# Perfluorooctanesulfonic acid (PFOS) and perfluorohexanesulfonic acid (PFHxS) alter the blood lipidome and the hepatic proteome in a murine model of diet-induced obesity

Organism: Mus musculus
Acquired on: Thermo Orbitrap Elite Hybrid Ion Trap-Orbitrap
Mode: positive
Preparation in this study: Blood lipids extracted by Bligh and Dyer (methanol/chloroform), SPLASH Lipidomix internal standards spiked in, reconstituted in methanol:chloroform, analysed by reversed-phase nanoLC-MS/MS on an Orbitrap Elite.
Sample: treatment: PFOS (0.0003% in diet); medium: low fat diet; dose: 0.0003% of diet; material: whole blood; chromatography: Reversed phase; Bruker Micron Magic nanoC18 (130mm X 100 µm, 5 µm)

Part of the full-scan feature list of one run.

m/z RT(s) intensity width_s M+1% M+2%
537.339 2055 8.5e2 11 - -
415.069 2057 6.4e3 117 19 -
371.240 2057 3.5e3 16 - -
435.235 2057 3.2e3 16 - -
454.237 2057 3.1e3 52 47 -
368.103 2057 2.9e3 14 - -
395.259 2057 2.9e3 151 - -
413.007 2057 1.1e3 63 - -
393.101 2057 1.1e3 31 - -
383.098 2057 1.0e3 19 - -
415.245 2057 9.3e2 58 - -
614.179 2057 9.2e2 21 - -
365.266 2057 8.9e2 27 - -
441.261 2057 8.5e2 89 - -
531.129 2058 1.4e4 16 30 -
437.193 2058 1.3e4 127 26 -
373.256 2058 1.6e3 145 - -
429.245 2058 1.5e3 48 - -
564.089 2058 1.2e3 151 - -
517.227 2058 1.2e3 113 - -
375.078 2058 1.1e3 161 - -
725.466 2058 9.0e2 70 - -
365.170 2062 8.2e3 10 - -
596.143 2062 5.4e3 13 - -
373.081 2062 5.0e3 178 - -
760.198 2062 3.1e3 81 67 45
463.302 2062 3.0e3 87 - -
791.474 2062 1.7e3 134 - -
653.333 2062 1.4e3 180 - -
558.420 2062 1.1e3 17 - -
688.937 2062 8.0e2 31 - -
372.203 2067 1.1e4 16 - -
563.375 2067 3.1e3 20 40 -
451.230 2067 1.4e3 103 - -
398.042 2067 1.1e3 23 - -
443.083 2067 9.9e2 42 - -
387.289 2067 8.6e2 51 - -
524.273 2071 1.7e3 69 - -
615.370 2071 1.1e3 143 - -
835.501 2071 1.1e3 136 - -
